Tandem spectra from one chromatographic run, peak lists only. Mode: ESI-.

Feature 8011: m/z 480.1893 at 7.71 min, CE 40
Peak	mz	Intensity
1	78.958	12
2	152.995	13
3	225.185	100
4	283.228	12
5	422.231	35
6	480.188	27

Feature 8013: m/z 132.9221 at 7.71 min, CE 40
Peak	mz	Intensity
1	115.919	100
2	116.920	11
3	117.917	6
4	132.922	11

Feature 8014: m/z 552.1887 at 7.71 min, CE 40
Peak	mz	Intensity
1	78.958	100
2	136.931	5
3	140.011	6
4	152.995	6
5	164.926	20
6	196.037	20
7	223.966	4
8	225.186	5
9	279.990	4
10	298.001	22
11	345.115	18
12	460.177	5
13	484.231	27
14	506.183	43

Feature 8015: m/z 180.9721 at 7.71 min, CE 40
Peak	mz	Intensity
1	112.984	100

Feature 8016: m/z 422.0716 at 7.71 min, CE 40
Peak	mz	Intensity
1	225.186	100

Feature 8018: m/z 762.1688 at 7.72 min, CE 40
Peak	mz	Intensity
1	78.958	7
2	112.984	46
3	180.972	7
4	225.185	100
5	248.961	6
6	422.230	30
7	490.219	43

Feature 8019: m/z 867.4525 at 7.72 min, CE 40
Peak	mz	Intensity
1	78.958	5
2	225.185	100
3	422.231	51
4	867.452	5

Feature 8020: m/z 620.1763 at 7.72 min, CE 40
Peak	mz	Intensity
1	59.973	8
2	71.962	8
3	78.958	100
4	116.928	8
5	120.833	7
6	140.011	12
7	146.960	25
8	152.995	13
9	164.926	52
10	174.955	14
11	196.037	50
12	212.781	8
13	217.948	97
14	236.948	9
15	298.000	27
16	304.937	12
17	325.995	17
18	345.115	32
19	355.143	21
20	396.397	8
21	506.183	99
22	574.176	21

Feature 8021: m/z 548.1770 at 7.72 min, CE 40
Peak	mz	Intensity
1	57.907	5
2	78.958	8
3	102.956	8
4	152.995	6
5	153.919	4
6	217.905	11
7	217.940	33
8	217.974	10
9	218.007	5
10	218.782	17
11	218.804	21
12	218.825	10
13	225.185	100
14	226.189	7
15	299.251	5
16	395.996	6
17	422.231	18
18	480.192	44
19	480.268	7
20	532.860	5

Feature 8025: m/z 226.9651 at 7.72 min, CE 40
Peak	mz	Intensity
1	70.998	6
2	83.963	4
3	86.993	13
4	90.903	4
5	92.995	9
6	101.037	4
7	102.988	19
8	114.988	19
9	130.982	93
10	142.992	16
11	146.867	4
12	158.978	100
13	159.006	7
14	162.998	12
15	172.019	4
16	178.991	10
17	186.999	7
18	206.987	10
19	219.037	27

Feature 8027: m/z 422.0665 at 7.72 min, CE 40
Peak	mz	Intensity
1	225.186	100

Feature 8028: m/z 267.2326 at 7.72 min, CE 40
Peak	mz	Intensity
1	100.933	11
2	115.919	47
3	116.994	4
4	130.943	38
5	140.994	5
6	178.993	12
7	198.931	5
8	206.988	8
9	216.989	12
10	217.819	46
11	221.153	7
12	226.994	12
13	247.000	10
14	267.233	100

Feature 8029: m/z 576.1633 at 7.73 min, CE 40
Peak	mz	Intensity
1	78.958	7
2	100.932	26
3	115.920	100
4	130.943	80
5	152.996	5
6	174.955	5
7	279.969	5
8	304.915	4

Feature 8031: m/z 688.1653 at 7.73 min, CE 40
Peak	mz	Intensity
1	60.992	17
2	78.958	68
3	146.961	38
4	164.926	31
5	174.955	46
6	196.038	42
7	220.044	100
8	253.216	18
9	304.891	23
10	345.114	27
11	372.922	21
12	506.183	37
13	509.230	17
14	574.175	43

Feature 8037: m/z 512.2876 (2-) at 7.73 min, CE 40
Peak	mz	Intensity
1	78.958	23
2	152.995	35
3	196.038	6
4	253.217	7
5	267.233	100
6	268.237	8
7	303.457	4
8	512.289	45
9	603.346	5
10	757.349	12

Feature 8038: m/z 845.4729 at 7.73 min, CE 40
Peak	mz	Intensity
1	187.978	4
2	225.185	100
3	422.232	62
4	423.238	5

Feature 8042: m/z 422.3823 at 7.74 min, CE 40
Peak	mz	Intensity
1	225.186	100
2	226.188	5

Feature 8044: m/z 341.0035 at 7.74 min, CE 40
Peak	mz	Intensity
1	96.959	71
2	216.988	100
3	224.816	57
4	236.994	73
5	250.010	30
6	252.988	63
7	280.326	34
8	280.984	52
9	300.989	82
10	309.704	41
11	320.998	43

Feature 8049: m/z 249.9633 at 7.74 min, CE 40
Peak	mz	Intensity
1	79.956	63
2	112.984	100
3	113.988	82
4	205.122	8
5	218.768	7
6	218.789	37
7	218.812	35
8	218.841	9
9	221.237	13

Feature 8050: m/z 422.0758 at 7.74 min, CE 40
Peak	mz	Intensity
1	225.186	100

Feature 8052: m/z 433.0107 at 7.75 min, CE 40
Peak	mz	Intensity
1	85.934	12
2	91.878	11
3	198.207	12
4	223.024	12
5	240.989	12
6	244.844	13
7	268.943	28
8	284.974	100
9	285.975	16
10	288.990	12
11	293.082	12
12	325.824	12
13	352.983	19
14	372.992	17
15	392.982	14
16	412.996	18
17	433.010	88

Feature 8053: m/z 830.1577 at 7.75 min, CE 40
Peak	mz	Intensity
1	64.065	10
2	67.042	9
3	78.958	11
4	112.984	80
5	131.949	11
6	219.164	72
7	219.190	24
8	225.186	100
9	248.961	17
10	300.697	10
11	412.654	12
12	417.486	11
13	490.224	50
14	760.199	12

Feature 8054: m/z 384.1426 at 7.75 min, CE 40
Peak	mz	Intensity
1	112.984	100
2	125.096	12
3	180.972	12
4	187.097	11
5	218.247	4
6	218.272	10
7	248.960	13
8	384.141	16

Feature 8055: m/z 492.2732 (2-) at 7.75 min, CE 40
Peak	mz	Intensity
1	70.128	5
2	78.958	23
3	80.655	5
4	152.995	48
5	164.742	6
6	218.205	6
7	218.247	26
8	218.296	6
9	224.813	8
10	225.185	98
11	226.188	61
12	227.195	72
13	266.186	7
14	267.232	71
15	268.237	8
16	295.229	9
17	295.265	17
18	296.263	8
19	313.389	6
20	422.232	11
21	423.241	7
22	424.237	100

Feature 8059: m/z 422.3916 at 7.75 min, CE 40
Peak	mz	Intensity
1	225.186	100
2	226.188	4

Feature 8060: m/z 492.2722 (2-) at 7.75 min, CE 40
Peak	mz	Intensity
1	78.958	38
2	135.369	8
3	152.995	47
4	214.050	9
5	220.121	18
6	220.148	36
7	225.186	92
8	226.189	50
9	227.199	94
10	264.682	8
11	267.233	75
12	268.236	9
13	295.265	9
14	296.266	10
15	303.444	11
16	405.681	8
17	422.235	9
18	424.239	100
19	472.992	9
20	492.277	46
21	571.281	9
22	731.821	8

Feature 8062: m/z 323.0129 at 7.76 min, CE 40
Peak	mz	Intensity
1	149.148	27
2	174.954	33
3	178.991	72
4	198.997	73
5	216.988	44
6	239.008	31
7	254.984	46
8	262.994	100
9	282.978	35
10	283.003	42
11	302.986	54

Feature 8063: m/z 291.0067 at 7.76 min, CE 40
Peak	mz	Intensity
1	76.000	15
2	78.958	31
3	86.985	19
4	112.984	37
5	116.995	18
6	136.930	16
7	154.973	24
8	166.992	26
9	186.998	76
10	202.992	26
11	204.990	45
12	207.006	35
13	220.134	100
14	223.020	24
15	240.991	20
16	250.993	32
17	270.979	18
18	271.000	25

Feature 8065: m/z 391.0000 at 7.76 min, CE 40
Peak	mz	Intensity
1	59.921	55
2	141.995	59
3	266.987	88
4	286.991	84
5	325.094	54
6	330.982	100
7	370.996	91

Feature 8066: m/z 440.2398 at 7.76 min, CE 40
Peak	mz	Intensity
1	59.013	39
2	146.960	18
3	160.869	20
4	174.956	39
5	197.190	26
6	207.907	16
7	224.816	26
8	235.927	29
9	243.196	100
10	304.913	24
11	372.440	19
12	420.996	17
13	440.242	32

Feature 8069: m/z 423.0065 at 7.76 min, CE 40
Peak	mz	Intensity
1	78.958	5
2	225.186	100
3	226.189	24

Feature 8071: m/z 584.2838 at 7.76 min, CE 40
Peak	mz	Intensity
1	78.958	20
2	140.011	5
3	152.995	16
4	196.037	13
5	225.185	100
6	268.058	4
7	422.231	46
8	584.284	39

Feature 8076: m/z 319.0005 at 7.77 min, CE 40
Peak	mz	Intensity
1	53.906	16
2	57.024	17
3	92.062	18
4	92.994	20
5	112.984	100
6	114.988	65
7	116.994	33
8	136.894	20
9	188.977	18
10	194.987	27
11	204.990	26
12	214.992	32
13	220.154	70
14	220.179	40
15	238.990	21
16	262.860	19
17	278.983	84
18	298.993	56

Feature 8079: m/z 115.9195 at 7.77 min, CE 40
Peak	mz	Intensity
1	99.925	32
2	100.925	1
3	115.920	100

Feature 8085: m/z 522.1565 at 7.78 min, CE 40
Peak	mz	Intensity
1	78.958	59
2	112.984	90
3	113.988	28
4	152.995	56
5	179.891	13
6	217.901	62
7	217.928	100
8	225.186	36
9	225.773	12
10	230.963	13
11	248.961	21
12	411.420	15
13	428.249	15
14	449.900	16
15	522.157	30

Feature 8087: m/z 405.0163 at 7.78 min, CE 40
Peak	mz	Intensity
1	70.008	16
2	200.880	60
3	218.167	68
4	218.194	100
5	240.988	20
6	260.993	25
7	268.868	34
8	324.991	30
9	337.135	35
10	364.986	37
11	384.996	27

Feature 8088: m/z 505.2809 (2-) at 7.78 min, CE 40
Peak	mz	Intensity
1	76.745	13
2	78.958	42
3	99.365	12
4	103.451	16
5	109.027	11
6	149.056	12
7	152.994	78
8	164.927	53
9	174.956	33
10	218.141	16
11	218.186	39
12	224.805	21
13	224.826	13
14	242.944	12
15	253.217	100
16	267.233	95
17	269.212	33
18	340.986	17
19	437.229	26
20	455.380	14
21	464.999	18
22	484.991	19
23	505.285	47
24	776.234	14
25	963.070	14

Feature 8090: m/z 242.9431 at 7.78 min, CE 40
Peak	mz	Intensity
1	118.965	20
2	146.960	79
3	174.955	100
4	218.042	5

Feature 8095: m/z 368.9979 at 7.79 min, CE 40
Peak	mz	Intensity
1	78.958	11
2	99.924	9
3	128.153	9
4	134.036	15
5	136.931	15
6	146.960	12
7	155.148	8
8	164.926	77
9	171.102	35
10	174.955	20
11	200.173	14
12	216.989	12
13	232.914	17
14	264.993	9
15	288.988	10
16	293.071	11
17	319.124	18
18	328.983	21
19	337.133	100
20	348.990	14

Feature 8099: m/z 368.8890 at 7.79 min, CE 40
Peak	mz	Intensity
1	78.958	11
2	82.900	7
3	134.036	20
4	136.931	20
5	146.960	13
6	164.926	46
7	171.102	61
8	174.955	16
9	199.169	19
10	200.173	32
11	216.989	11
12	219.266	7
13	224.804	16
14	224.826	8
15	232.915	17
16	272.000	9
17	319.123	14
18	328.981	11
19	337.133	100

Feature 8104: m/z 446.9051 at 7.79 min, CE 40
Peak	mz	Intensity
1	118.965	5
2	146.960	49
3	174.955	100
4	242.943	42
5	310.929	6

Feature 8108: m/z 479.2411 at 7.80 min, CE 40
Peak	mz	Intensity
1	59.012	100
2	78.958	29
3	185.022	14
4	206.897	42
5	225.187	26
6	240.990	16
7	246.046	14
8	251.201	61
9	269.213	20
10	274.886	30
11	305.865	14
12	311.223	48
13	324.302	13
14	449.073	12

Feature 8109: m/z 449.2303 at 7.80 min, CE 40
Peak	mz	Intensity
1	78.958	14
2	83.049	13
3	105.977	8
4	125.130	12
5	174.956	13
6	253.218	13
7	268.849	9
8	281.212	100
9	281.249	31
10	408.988	11
11	449.235	11

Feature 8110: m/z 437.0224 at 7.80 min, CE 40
Peak	mz	Intensity
1	78.958	22
2	110.984	12
3	164.927	17
4	167.011	12
5	171.100	6
6	174.955	13
7	224.799	8
8	224.821	10
9	225.187	10
10	232.913	7
11	247.901	6
12	251.201	10
13	267.233	33
14	268.204	12
15	268.236	87
16	269.212	100
17	269.240	15
18	272.997	7
19	346.917	8
20	376.993	6
21	411.309	7
22	416.982	6

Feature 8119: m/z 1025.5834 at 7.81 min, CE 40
Peak	mz	Intensity
1	78.958	85
2	96.968	6
3	152.995	100
4	267.233	55
5	268.236	5
6	560.300	29
7	993.564	5
8	1025.583	30

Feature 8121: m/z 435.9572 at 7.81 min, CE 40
Peak	mz	Intensity
1	78.958	8
2	110.984	7
3	167.011	7
4	199.170	5
5	267.198	8
6	267.233	100
7	268.236	19
8	311.975	5
9	435.959	4

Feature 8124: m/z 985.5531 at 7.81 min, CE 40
Peak	mz	Intensity
1	78.958	78
2	96.968	8
3	152.995	100
4	227.201	30
5	267.233	24
6	394.667	4
7	399.858	4
8	474.175	4
9	520.267	19
10	560.301	14
11	633.714	4
12	824.894	4
13	985.559	27

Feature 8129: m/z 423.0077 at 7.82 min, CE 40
Peak	mz	Intensity
1	78.958	13
2	196.037	6
3	225.186	100
4	226.189	26

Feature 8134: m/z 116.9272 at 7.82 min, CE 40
Peak	mz	Intensity
1	99.925	18
2	100.925	3
3	116.928	100

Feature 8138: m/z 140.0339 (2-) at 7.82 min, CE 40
Peak	mz	Intensity
1	55.528	27
2	70.028	31
3	77.851	27
4	140.034	39
5	221.679	100
6	248.801	27
7	274.961	28

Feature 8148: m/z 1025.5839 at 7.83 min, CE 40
Peak	mz	Intensity
1	78.958	82
2	96.968	7
3	152.995	100
4	218.087	33
5	267.233	53
6	560.301	32
7	993.563	7
8	1025.584	29

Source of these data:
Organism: Edwardsiella tarda
Instrument: Agilent 6470A
Preparation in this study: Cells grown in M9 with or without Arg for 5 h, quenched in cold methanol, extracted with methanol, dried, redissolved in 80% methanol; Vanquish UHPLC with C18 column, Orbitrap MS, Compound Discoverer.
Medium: M9 minimal medium
Material: Bacterial cells
Time: 5 h
Treatment: control (no arginine)
Strain: ATCC 15947
Project: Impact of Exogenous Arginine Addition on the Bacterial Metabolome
